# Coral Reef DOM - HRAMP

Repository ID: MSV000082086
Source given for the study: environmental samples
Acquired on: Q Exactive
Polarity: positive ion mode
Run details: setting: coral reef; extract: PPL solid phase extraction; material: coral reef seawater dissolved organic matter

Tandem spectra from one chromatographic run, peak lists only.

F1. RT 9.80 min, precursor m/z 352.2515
strong [> 50 %]: 124.007, 334.241 | medium [15–50 %]: 352.253 | weak [≤ 15 %]: 81.070, 83.086, 85.101, 95.086, 97.101, 105.070, 105.996, 109.101, 123.117, 252.269, 275.163

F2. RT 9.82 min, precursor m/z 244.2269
strong [> 50 %]: 227.201, 244.227 | medium [15–50 %]: 85.101, 95.085, 109.101, 183.174, 226.217 | weak [≤ 15 %]: 81.070, 83.086, 97.101, 107.967, 123.117, 180.110, 226.181

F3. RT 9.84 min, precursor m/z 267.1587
strong [> 50 %]: 175.112, 235.133 | medium [15–50 %]: 131.070, 147.117, 193.122, 207.138, 253.143, 267.159 | weak [≤ 15 %]: 95.085, 105.070, 119.086, 133.101, 161.097, 161.133

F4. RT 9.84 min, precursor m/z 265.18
strong [> 50 %]: 175.112, 201.127, 233.154, 265.179 | medium [15–50 %]: 105.070, 131.085, 133.102, 145.065, 149.023, 157.101, 159.117, 173.133, 183.117, 233.118

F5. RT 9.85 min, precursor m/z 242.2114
strong [> 50 %]: 81.070, 83.086, 95.086, 97.101, 109.101, 189.164 | medium [15–50 %]: 85.101, 107.086, 111.117, 123.117, 125.096, 133.101, 207.175, 242.212

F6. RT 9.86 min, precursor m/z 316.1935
strong [> 50 %]: 169.105, 215.110 | medium [15–50 %]: 106.086, 186.131, 232.136, 235.133, 270.190 | weak [≤ 15 %]: 88.076, 102.091, 127.058, 135.117, 157.105, 217.123, 249.186

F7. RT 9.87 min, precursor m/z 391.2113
strong [> 50 %]: 149.024 | medium [15–50 %]: 391.207 | weak [≤ 15 %]: 93.070, 95.086, 107.086, 109.101, 145.101, 147.117, 157.101, 167.034, 285.184, 313.179, 331.190, 359.185

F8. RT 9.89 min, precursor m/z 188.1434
strong [> 50 %]: 188.143 | medium [15–50 %]: 132.081, 146.096 | weak [≤ 15 %]: 106.065, 117.057, 118.065, 131.073, 144.081, 145.089, 158.096, 159.104, 160.112, 173.083, 173.120

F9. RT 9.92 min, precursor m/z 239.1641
strong [> 50 %]: 99.044 | medium [15–50 %]: 81.070, 95.085, 105.070, 109.065, 109.101, 111.081, 119.085, 147.117, 158.092, 161.132, 189.127, 207.137, 239.163

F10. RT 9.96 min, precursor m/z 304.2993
strong [> 50 %]: 304.299 | medium [15–50 %]: 91.054, 212.237

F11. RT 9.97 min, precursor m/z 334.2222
strong [> 50 %]: 111.044, 115.075, 125.096, 143.070, 161.081 | medium [15–50 %]: 97.101, 101.060, 129.055, 157.123, 303.180 | weak [≤ 15 %]: 97.065, 147.065, 253.143, 267.159

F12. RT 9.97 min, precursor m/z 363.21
strong [> 50 %]: 307.180 | medium [15–50 %]: 160.112, 188.107, 363.212 | weak [≤ 15 %]: 81.070, 90.977, 95.086, 109.101, 121.101, 134.096, 158.964, 277.216, 289.170, 331.190

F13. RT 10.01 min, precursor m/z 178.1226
strong [> 50 %]: 178.123 | medium [15–50 %]: 119.049 | weak [≤ 15 %]: 88.022, 91.054, 150.027

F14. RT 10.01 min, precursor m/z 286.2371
strong [> 50 %]: 254.211 | weak [≤ 15 %]: 81.070, 95.086, 97.101, 109.101, 121.101, 135.117, 138.128, 152.143, 191.179, 208.206, 209.190, 226.217, 236.201

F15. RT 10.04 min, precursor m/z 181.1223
strong [> 50 %]: 121.101, 123.117, 153.128, 181.122 | medium [15–50 %]: 93.070, 125.060 | weak [≤ 15 %]: 79.054, 81.070, 97.065, 105.070, 107.086, 116.972, 123.081, 140.068

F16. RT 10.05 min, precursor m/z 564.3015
strong [> 50 %]: 201.112 | medium [15–50 %]: 111.044, 387.201 | weak [≤ 15 %]: 83.049, 97.065, 115.039, 115.075, 129.055, 143.070, 161.081, 169.086, 187.097, 215.128, 227.128

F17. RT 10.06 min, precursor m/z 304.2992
strong [> 50 %]: 304.299 | medium [15–50 %]: 91.054, 212.237

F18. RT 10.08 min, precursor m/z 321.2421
strong [> 50 %]: 289.216, 321.243 | medium [15–50 %]: 81.070, 93.070, 95.085, 107.086, 109.065, 109.101, 121.101, 133.101, 145.101, 147.117, 165.128, 271.169

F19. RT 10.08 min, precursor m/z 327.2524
strong [> 50 %]: 85.101, 95.086, 113.096, 121.101, 139.112, 277.216, 309.242 | medium [15–50 %]: 81.070, 93.070, 149.096, 165.127, 183.138, 217.143, 295.226

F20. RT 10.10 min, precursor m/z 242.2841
strong [> 50 %]: 242.284 | weak [≤ 15 %]: 85.101, 88.076, 191.050, 200.201, 201.204, 206.073

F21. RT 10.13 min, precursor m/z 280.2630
strong [> 50 %]: 81.070, 83.086, 95.086, 109.101, 245.226, 263.237, 280.263 | medium [15–50 %]: 97.101, 107.086, 121.101, 123.117, 133.101, 135.117, 147.117

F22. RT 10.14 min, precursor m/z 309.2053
strong [> 50 %]: 81.070 | medium [15–50 %]: 107.086, 115.076, 241.159, 259.169, 291.196, 309.204 | weak [≤ 15 %]: 89.060, 93.070, 119.085, 133.101, 151.097, 213.164, 231.174

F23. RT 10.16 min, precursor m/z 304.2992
strong [> 50 %]: 304.300 | medium [15–50 %]: 91.054, 212.238 | weak [≤ 15 %]: 130.065, 131.069

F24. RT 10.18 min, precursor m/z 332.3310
strong [> 50 %]: 119.086, 332.332 | medium [15–50 %]: 212.237 | weak [≤ 15 %]: 91.054, 111.044, 117.070, 136.112, 149.060, 181.159, 214.253, 240.268, 251.164, 269.175, 283.191

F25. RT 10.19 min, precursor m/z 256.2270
strong [> 50 %]: 81.070, 83.086, 95.086, 97.101, 109.101, 221.190 | medium [15–50 %]: 89.060, 111.117, 121.101, 123.117, 147.117, 203.180, 220.214, 256.229

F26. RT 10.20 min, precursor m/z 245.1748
strong [> 50 %]: 135.117, 153.128, 231.159 | medium [15–50 %]: 97.065, 107.086, 163.112 | weak [≤ 15 %]: 79.055, 81.070, 83.086, 93.070, 95.086, 111.081, 121.101, 145.101

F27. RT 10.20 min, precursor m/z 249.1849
strong [> 50 %]: 121.101, 175.148, 217.159, 249.185 | medium [15–50 %]: 81.070, 93.070, 95.086, 107.086, 119.086, 133.101, 161.096, 173.132, 189.164, 199.148

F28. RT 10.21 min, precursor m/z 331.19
strong [> 50 %]: 111.044, 331.188 | medium [15–50 %]: 83.049, 101.060, 115.076, 121.101, 129.055, 139.112, 143.071, 161.081, 171.139 | weak [≤ 15 %]: 81.070, 95.086, 97.065

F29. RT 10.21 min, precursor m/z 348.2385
strong [> 50 %]: 111.044, 143.070 | medium [15–50 %]: 101.060, 115.076, 129.055, 139.112, 161.081, 171.138, 317.196 | weak [≤ 15 %]: 83.049, 97.065, 147.065, 267.159, 281.175

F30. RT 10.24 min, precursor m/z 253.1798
strong [> 50 %]: 119.086, 147.081, 161.133, 203.143, 221.154, 253.179 | medium [15–50 %]: 81.070, 93.070, 95.086, 105.070, 107.086, 109.101, 133.101, 193.159

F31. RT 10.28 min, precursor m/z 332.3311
strong [> 50 %]: 332.331 | medium [15–50 %]: 91.054, 119.086, 240.269 | weak [≤ 15 %]: 105.070, 117.055, 136.112, 211.097, 212.237

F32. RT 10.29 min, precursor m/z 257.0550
strong [> 50 %]: 199.989, 200.993, 257.055 | weak [≤ 15 %]: 119.074, 120.076, 176.139

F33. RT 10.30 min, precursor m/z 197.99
strong [> 50 %]: 119.073, 197.991 | weak [≤ 15 %]: 88.076, 91.054, 98.060, 100.084, 111.092, 115.964, 118.065, 119.020, 133.975, 139.087

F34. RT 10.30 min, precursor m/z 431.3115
strong [> 50 %]: 145.061 | medium [15–50 %]: 90.977, 106.050, 116.034, 280.263, 298.274, 326.269, 395.291, 413.301 | weak [≤ 15 %]: 158.964, 163.072, 226.952, 233.227, 251.237

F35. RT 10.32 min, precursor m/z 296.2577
strong [> 50 %]: 153.127, 279.232 | medium [15–50 %]: 81.070, 83.086, 93.070, 95.086, 107.086, 109.101, 121.101, 135.117, 233.226, 243.211, 261.221, 296.259

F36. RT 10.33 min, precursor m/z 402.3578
strong [> 50 %]: 283.263 | medium [15–50 %]: 402.358 | weak [≤ 15 %]: 83.086, 95.086

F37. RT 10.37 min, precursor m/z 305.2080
strong [> 50 %]: 305.208 | weak [≤ 15 %]: 81.070, 90.977, 91.054, 92.058, 100.076, 107.085, 172.112, 212.238, 213.241, 273.183

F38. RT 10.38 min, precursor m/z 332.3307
strong [> 50 %]: 332.331 | medium [15–50 %]: 91.054, 240.269 | weak [≤ 15 %]: 119.086, 212.238

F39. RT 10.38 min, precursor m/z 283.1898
strong [> 50 %]: 219.138 | medium [15–50 %]: 95.086, 159.117, 173.133, 183.117, 191.143, 201.127, 233.154, 242.284, 251.164 | weak [≤ 15 %]: 81.070, 123.080, 177.127, 223.169

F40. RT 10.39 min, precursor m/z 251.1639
strong [> 50 %]: 219.138 | medium [15–50 %]: 159.117, 173.133, 183.117, 191.143, 201.127, 210.086, 233.154, 251.164 | weak [≤ 15 %]: 95.086, 145.101, 157.101, 177.127, 201.164

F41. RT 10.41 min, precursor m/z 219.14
strong [> 50 %]: 163.131 | medium [15–50 %]: 162.128 | weak [≤ 15 %]: 82.945, 120.081, 121.084, 159.100, 159.117, 161.133, 176.143, 177.147, 201.128, 201.164, 219.139

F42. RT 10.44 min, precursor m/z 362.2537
strong [> 50 %]: 111.044, 143.070 | medium [15–50 %]: 101.060, 115.075, 129.055, 135.117, 153.127, 161.081, 185.154, 331.211 | weak [≤ 15 %]: 83.049, 97.065, 147.065, 281.174

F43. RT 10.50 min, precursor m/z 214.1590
strong [> 50 %]: 158.097 | medium [15–50 %]: 214.160 | weak [≤ 15 %]: 83.086, 106.065, 120.081, 121.101, 130.066, 132.081, 144.081, 145.088, 146.096, 171.104, 172.112, 199.135

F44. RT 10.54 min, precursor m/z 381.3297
strong [> 50 %]: 381.330 | weak [≤ 15 %]: 113.016, 121.101, 129.048, 131.028, 145.043, 347.286, 349.198, 363.319, 365.299

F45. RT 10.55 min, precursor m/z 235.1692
strong [> 50 %]: 161.133 | medium [15–50 %]: 159.117, 175.148, 185.132, 203.143, 235.169 | weak [≤ 15 %]: 81.070, 93.070, 95.086, 105.070, 107.086, 119.086, 133.101, 143.086

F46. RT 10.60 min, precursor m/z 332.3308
strong [> 50 %]: 332.331 | medium [15–50 %]: 91.054, 240.269 | weak [≤ 15 %]: 95.086, 111.044, 119.086, 149.060, 212.238, 291.229

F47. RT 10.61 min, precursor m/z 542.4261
strong [> 50 %]: 89.060, 133.086 | medium [15–50 %]: 85.101, 177.112 | weak [≤ 15 %]: 87.044, 99.117, 117.091, 221.139, 243.232, 283.175, 287.257, 371.228, 447.347, 525.401

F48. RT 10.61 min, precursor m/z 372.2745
strong [> 50 %]: 273.185, 305.211, 323.222 | medium [15–50 %]: 81.070, 95.086, 109.101, 121.101, 135.117, 161.096, 255.174, 277.216, 283.263, 287.200, 291.195

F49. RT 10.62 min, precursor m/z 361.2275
strong [> 50 %]: 160.112, 188.107, 361.228 | weak [≤ 15 %]: 91.054, 95.086, 118.065, 119.086, 145.089, 146.096, 269.303, 331.180, 346.200

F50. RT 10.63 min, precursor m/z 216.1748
strong [> 50 %]: 160.112, 216.175 | weak [≤ 15 %]: 106.065, 118.065, 120.081, 131.073, 132.081, 144.081, 145.089, 146.097, 157.026, 158.097, 173.120, 174.128

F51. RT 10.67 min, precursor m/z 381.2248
strong [> 50 %]: 129.048, 145.043, 381.224 | medium [15–50 %]: 331.263, 363.322, 365.299 | weak [≤ 15 %]: 81.070, 85.101, 113.017, 131.027, 303.268, 310.245, 345.274, 347.286

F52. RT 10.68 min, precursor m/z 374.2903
strong [> 50 %]: 279.232 | medium [15–50 %]: 81.070, 95.086, 247.206, 275.200, 293.211, 325.237 | weak [≤ 15 %]: 109.101, 121.101, 123.117, 135.117, 149.133, 229.195, 265.215

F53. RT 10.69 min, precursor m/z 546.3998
strong [> 50 %]: 89.060, 133.086 | medium [15–50 %]: 85.101, 121.065, 165.091, 177.112, 209.117, 247.206, 291.232, 403.234, 529.375 | weak [≤ 15 %]: 87.044, 147.080, 335.259

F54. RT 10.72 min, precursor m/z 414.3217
strong [> 50 %]: 121.065, 271.154 | medium [15–50 %]: 85.101, 89.060, 133.086, 165.091 | weak [≤ 15 %]: 93.070, 147.081, 177.112, 183.102, 209.118, 247.206, 291.232, 397.295

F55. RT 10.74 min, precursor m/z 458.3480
strong [> 50 %]: 89.060, 121.065, 133.086, 165.091, 315.181 | medium [15–50 %]: 85.101, 209.118, 247.206, 291.232, 357.148, 441.322 | weak [≤ 15 %]: 135.081, 147.080, 177.112

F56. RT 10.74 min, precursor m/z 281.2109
strong [> 50 %]: 81.070, 189.164, 249.185, 281.211 | medium [15–50 %]: 93.070, 95.086, 105.070, 107.086, 119.086, 121.101, 133.101, 147.117, 161.096, 231.175

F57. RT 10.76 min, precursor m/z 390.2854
strong [> 50 %]: 189.112 | medium [15–50 %]: 83.086, 111.081, 139.076, 157.086 | weak [≤ 15 %]: 125.096, 143.071, 143.107, 153.128, 161.081, 171.102, 175.097, 203.128, 359.243

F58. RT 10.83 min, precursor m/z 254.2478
strong [> 50 %]: 254.248 | medium [15–50 %]: 81.070, 83.086, 95.086, 97.101, 100.076, 109.101, 114.092, 121.101, 135.117, 149.133, 219.211, 237.222 | weak [≤ 15 %]: 111.117

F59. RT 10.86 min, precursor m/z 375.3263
strong [> 50 %]: 97.065, 107.086, 109.101, 147.117, 275.237, 375.326 | medium [15–50 %]: 81.070, 95.086, 109.065, 133.101, 135.117, 259.243, 312.224, 357.316

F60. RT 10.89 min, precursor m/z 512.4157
strong [> 50 %]: 89.060, 133.086 | medium [15–50 %]: 177.112 | weak [≤ 15 %]: 85.101, 95.086, 97.101, 111.117, 117.091, 169.195, 257.248, 283.175, 301.274, 327.200, 495.388

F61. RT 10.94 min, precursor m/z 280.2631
strong [> 50 %]: 81.070, 95.086, 109.101, 245.226, 263.237, 280.263 | medium [15–50 %]: 83.086, 97.101, 121.101, 123.117, 133.101, 135.117, 147.117, 149.133

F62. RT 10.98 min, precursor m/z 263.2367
strong [> 50 %]: 81.070, 95.086, 263.237 | medium [15–50 %]: 109.101, 123.117, 245.227 | weak [≤ 15 %]: 93.070, 107.086, 121.101, 133.101, 135.117, 137.133, 147.117, 149.133

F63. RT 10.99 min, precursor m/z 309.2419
strong [> 50 %]: 277.216 | medium [15–50 %]: 81.070, 93.070, 95.049, 107.086, 125.096, 151.112, 161.133 | weak [≤ 15 %]: 79.055, 95.086, 105.070, 133.101, 147.117, 203.128

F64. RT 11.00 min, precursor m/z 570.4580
strong [> 50 %]: 89.060, 133.086 | medium [15–50 %]: 177.112, 371.228 | weak [≤ 15 %]: 85.101, 87.045, 117.091, 183.211, 221.139, 271.263, 283.174, 447.347, 553.433, 570.454

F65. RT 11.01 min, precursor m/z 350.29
strong [> 50 %]: 89.060, 151.097 | medium [15–50 %]: 85.101, 133.086 | weak [≤ 15 %]: 87.044, 99.117, 107.070, 113.133, 117.055, 161.081, 179.092, 305.269, 333.300

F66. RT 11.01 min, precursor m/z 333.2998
strong [> 50 %]: 89.060, 151.097 | medium [15–50 %]: 85.101, 133.086 | weak [≤ 15 %]: 85.065, 91.054, 95.086, 107.070, 107.086, 109.101, 117.055, 121.102, 147.117, 301.215

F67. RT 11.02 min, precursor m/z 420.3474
strong [> 50 %]: 81.070, 107.086, 109.101, 125.096 | medium [15–50 %]: 95.086, 119.086, 135.117, 137.096, 145.101, 147.117, 173.133, 275.202, 289.216, 307.227

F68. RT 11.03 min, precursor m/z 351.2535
strong [> 50 %]: 319.227 | medium [15–50 %]: 121.065, 163.112 | weak [≤ 15 %]: 81.070, 93.070, 95.049, 95.086, 97.065, 107.086, 135.081, 137.096, 191.143, 195.138, 287.200

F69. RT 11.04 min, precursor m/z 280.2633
strong [> 50 %]: 81.070, 95.086, 109.101, 245.227, 263.237, 280.263 | medium [15–50 %]: 83.086, 97.101, 121.101, 123.117, 133.101, 135.117, 149.133, 248.120

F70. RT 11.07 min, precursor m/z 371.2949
strong [> 50 %]: 107.086, 109.101 | medium [15–50 %]: 81.070, 93.070, 95.086, 105.070, 119.086, 121.101, 125.096, 133.101, 147.117, 159.117, 161.132, 203.144

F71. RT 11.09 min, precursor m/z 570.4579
strong [> 50 %]: 89.060, 133.086 | medium [15–50 %]: 85.102, 177.112 | weak [≤ 15 %]: 87.044, 97.101, 117.091, 131.071, 221.138, 271.263, 315.289, 327.201, 371.229, 553.431

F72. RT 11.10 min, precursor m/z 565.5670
strong [> 50 %]: 282.279, 310.310 | medium [15–50 %]: 281.295, 299.305, 309.326, 327.337, 565.568 | weak [≤ 15 %]: 89.060, 133.086, 177.112, 547.555

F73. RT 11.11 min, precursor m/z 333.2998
strong [> 50 %]: 89.060, 151.097 | medium [15–50 %]: 85.101 | weak [≤ 15 %]: 81.070, 83.086, 91.054, 95.086, 105.070, 107.071, 117.091, 133.086, 185.133, 255.211, 301.216

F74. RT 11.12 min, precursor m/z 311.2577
strong [> 50 %]: 153.128, 279.232 | medium [15–50 %]: 81.070, 83.086, 93.070, 95.086, 107.086, 109.101, 121.101, 135.117, 233.227, 243.211, 261.221 | weak [≤ 15 %]: 123.117

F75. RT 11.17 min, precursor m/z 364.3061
strong [> 50 %]: 89.060, 151.097 | medium [15–50 %]: 85.101, 133.086, 179.092, 319.285 | weak [≤ 15 %]: 97.101, 107.070, 113.133, 117.054, 161.081, 169.196, 323.239, 347.279

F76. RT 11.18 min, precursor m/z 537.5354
strong [> 50 %]: 91.057, 285.009, 355.070 | medium [15–50 %]: 223.064, 225.043, 282.279, 299.061 | weak [≤ 15 %]: 268.978, 281.295, 286.010, 299.305, 356.071, 371.102, 373.081

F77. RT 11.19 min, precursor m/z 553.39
strong [> 50 %]: 313.180, 553.390 | medium [15–50 %]: 285.010, 355.070 | weak [≤ 15 %]: 91.058, 167.056, 223.064, 225.043, 227.022, 263.198, 268.979, 299.061, 371.101, 373.082

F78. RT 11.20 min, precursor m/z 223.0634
strong [> 50 %]: 223.064 | medium [15–50 %]: 164.082 | weak [≤ 15 %]: 81.070, 139.174, 156.891, 181.110, 207.033, 209.012

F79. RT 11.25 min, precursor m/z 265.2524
strong [> 50 %]: 265.253 | medium [15–50 %]: 81.070, 83.086, 95.086, 97.101, 109.101, 111.117, 121.101, 135.117, 149.133, 247.242 | weak [≤ 15 %]: 93.070, 123.117, 163.148

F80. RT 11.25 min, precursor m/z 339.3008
strong [> 50 %]: 321.290, 339.302 | medium [15–50 %]: 304.263 | weak [≤ 15 %]: 81.070, 84.045, 93.070, 95.085, 107.086, 109.101, 121.101, 168.175, 180.139, 197.165, 305.247

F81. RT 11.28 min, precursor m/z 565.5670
strong [> 50 %]: 282.279, 310.310 | medium [15–50 %]: 281.295, 299.306, 309.326, 327.337 | weak [≤ 15 %]: 174.128, 290.865, 547.554, 565.568

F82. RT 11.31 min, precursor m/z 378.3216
strong [> 50 %]: 89.060, 151.097, 179.092 | medium [15–50 %]: 85.101, 133.086, 156.139, 157.143, 161.081 | weak [≤ 15 %]: 79.055, 109.101, 113.133, 117.055, 119.086, 337.257

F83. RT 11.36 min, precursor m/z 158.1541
strong [> 50 %]: 158.154 | medium [15–50 %]: 102.091 | weak [≤ 15 %]: 99.081, 116.046, 116.107

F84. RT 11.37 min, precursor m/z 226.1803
strong [> 50 %]: 81.070, 95.086, 173.133 | medium [15–50 %]: 93.070, 107.086, 117.980, 121.101, 131.086, 149.133, 161.970, 163.148, 191.143, 209.154, 226.180

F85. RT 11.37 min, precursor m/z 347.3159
strong [> 50 %]: 89.060 | medium [15–50 %]: 85.101, 133.086, 151.097 | weak [≤ 15 %]: 83.086, 95.085, 97.101, 107.070, 174.127, 309.255

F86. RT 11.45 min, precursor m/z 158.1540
strong [> 50 %]: 158.154 | medium [15–50 %]: 102.092 | weak [≤ 15 %]: 99.055, 99.080, 116.107

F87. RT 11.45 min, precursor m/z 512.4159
strong [> 50 %]: 89.060, 133.086 | medium [15–50 %]: 177.113, 471.088, 495.387 | weak [≤ 15 %]: 85.101, 97.101, 117.091, 168.175, 257.248, 263.326, 301.273, 327.203, 499.763

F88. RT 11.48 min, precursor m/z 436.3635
strong [> 50 %]: 89.060, 195.123 | medium [15–50 %]: 85.101, 133.086, 223.118 | weak [≤ 15 %]: 87.044, 98.101, 107.070, 151.097, 175.149, 177.113, 205.107, 391.343, 410.815

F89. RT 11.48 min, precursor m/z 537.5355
strong [> 50 %]: 282.279 | medium [15–50 %]: 281.295, 299.305 | weak [≤ 15 %]: 254.249, 310.310, 537.536

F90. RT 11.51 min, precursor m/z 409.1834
strong [> 50 %]: 116.053, 172.116 | medium [15–50 %]: 204.088 | weak [≤ 15 %]: 89.042, 128.143, 130.068

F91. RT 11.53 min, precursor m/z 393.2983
strong [> 50 %]: 393.298 | medium [15–50 %]: 281.173, 337.235 | weak [≤ 15 %]: 116.053, 172.115, 173.120, 174.123, 264.146, 280.169, 294.181, 321.204, 336.231, 363.250, 378.271
